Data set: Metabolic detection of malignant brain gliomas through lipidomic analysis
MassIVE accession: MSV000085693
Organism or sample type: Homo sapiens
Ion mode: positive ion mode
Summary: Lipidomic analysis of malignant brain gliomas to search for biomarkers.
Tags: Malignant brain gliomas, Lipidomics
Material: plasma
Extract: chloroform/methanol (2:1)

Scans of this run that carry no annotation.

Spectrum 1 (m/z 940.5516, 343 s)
67.055: 1
69.070: 2
71.074: 3
81.070: 2
86.097: 32
87.100: 1
95.086: 3
98.984: 2
104.107: 2
109.101: 1
125.000: 11
146.982: 14
184.073: 100
185.077: 5
198.089: 2
341.305: 4
649.482: 2
652.320: 1
683.519: 3
684.530: 2
685.537: 27
686.540: 9
757.497: 1
845.502: 1
881.480: 7
882.471: 3
904.570: 2
940.559: 34

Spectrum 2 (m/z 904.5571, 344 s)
71.073: 2
86.097: 28
95.086: 2
104.107: 2
125.000: 11
139.015: 10
184.073: 100
185.077: 5
198.089: 38
643.510: 2
644.510: 2
904.562: 22

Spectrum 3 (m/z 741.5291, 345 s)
60.082: 4
86.097: 19
104.107: 2
125.000: 11
184.073: 100
185.077: 3
741.534: 4

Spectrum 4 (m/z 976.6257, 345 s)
71.074: 2
86.097: 19
98.984: 1
104.108: 2
125.000: 11
184.073: 100
185.077: 4
198.089: 2
918.576: 14
919.583: 5
940.563: 2

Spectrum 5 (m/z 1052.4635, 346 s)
86.097: 23
87.100: 1
98.985: 3
104.107: 2
125.000: 16
184.073: 100
185.077: 5
1052.467: 25

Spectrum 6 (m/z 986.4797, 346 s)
71.074: 2
86.097: 22
87.100: 1
98.985: 2
104.107: 1
125.000: 14
184.073: 100
185.077: 6
198.089: 1
950.502: 2
986.491: 11

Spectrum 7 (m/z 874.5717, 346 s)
71.074: 1
86.097: 19
98.985: 1
104.107: 2
125.000: 11
184.073: 100
185.077: 4
874.569: 11

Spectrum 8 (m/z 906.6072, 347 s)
71.074: 1
86.097: 18
98.985: 1
104.107: 2
125.000: 9
139.015: 1
184.073: 100
185.077: 4
198.089: 6
848.556: 16
849.559: 6

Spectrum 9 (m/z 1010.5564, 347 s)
71.074: 3
86.097: 25
98.985: 3
104.107: 2
125.000: 14
146.982: 2
184.073: 100
185.077: 5
198.089: 4
942.561: 2
972.595: 2
973.597: 2
974.589: 6
975.582: 2

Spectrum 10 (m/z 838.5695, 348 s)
60.082: 3
71.074: 2
86.097: 18
104.107: 2
125.000: 10
184.073: 100
185.077: 3
838.572: 13

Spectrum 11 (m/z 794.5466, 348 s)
60.082: 4
71.073: 1
81.070: 1
86.097: 25
95.086: 1
104.107: 2
125.000: 12
184.073: 100
185.077: 4
794.543: 26

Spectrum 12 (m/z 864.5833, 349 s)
60.082: 3
71.074: 1
86.097: 20
104.107: 2
125.000: 11
184.073: 100
185.077: 5
864.595: 8
